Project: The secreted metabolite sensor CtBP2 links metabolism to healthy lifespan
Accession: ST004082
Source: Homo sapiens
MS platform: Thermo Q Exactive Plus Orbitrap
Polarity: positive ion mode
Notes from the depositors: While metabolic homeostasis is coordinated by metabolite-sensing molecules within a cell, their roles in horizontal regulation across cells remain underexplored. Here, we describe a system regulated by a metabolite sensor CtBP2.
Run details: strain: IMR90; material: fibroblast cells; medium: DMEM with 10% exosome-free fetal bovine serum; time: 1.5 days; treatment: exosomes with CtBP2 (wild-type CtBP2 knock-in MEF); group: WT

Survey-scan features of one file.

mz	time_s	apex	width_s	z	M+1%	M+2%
158.092	411	1.3e4	3	-	-	-
554.283	411	1.2e4	2	-	-	-
703.792	411	1.2e4	4	-	-	-
830.587	411	6.0e4	4	3	106	-
712.219	411	5.0e4	4	-	-	-
712.361	411	4.2e4	5	-	-	-
712.505	411	4.2e4	4	-	-	-
712.076	411	3.9e4	4	-	-	-
620.072	411	2.7e4	4	-	-	-
712.648	411	2.6e4	5	-	-	-
623.317	411	2.5e4	3	-	-	-
623.192	411	1.6e4	5	2	119	-
601.815	411	1.6e4	2	-	-	-
601.564	411	1.4e4	3	2	64	-
293.190	411	1.3e4	4	-	-	-
620.198	411	1.1e4	3	-	-	-
830.754	412	6.9e4	5	2	64	-
74.096	412	5.4e4	111	-	-	-
381.162	412	4.9e4	4	3	47	-
831.088	412	4.8e4	5	-	-	-
571.239	412	2.0e4	4	2	55	-
558.249	412	2.0e4	3	-	-	-
167.013	412	2.8e4	7	-	-	-
69.113	412	2.6e4	2	-	-	-
376.490	413	1.9e4	3	3	52	-
222.170	413	1.1e4	6	-	-	-
446.455	414	1.7e4	4	-	-	-
446.655	414	1.2e4	5	-	-	-
558.318	414	7.0e4	4	-	-	-
743.085	414	3.8e4	4	3	163	-
69.113	414	3.7e4	3	-	-	-
446.254	414	1.4e4	3	-	-	-
61.978	414	1.2e4	2	-	-	-
111.011	414	1.2e4	8	-	-	-
292.636	415	2.4e4	3	2	25	-
400.169	415	1.9e4	3	3	39	-
168.979	415	1.9e4	6	-	-	-
137.029	415	1.6e4	7	-	-	-
659.984	415	1.1e5	5	1	12	6
160.084	415	5.5e4	3	2	15	-
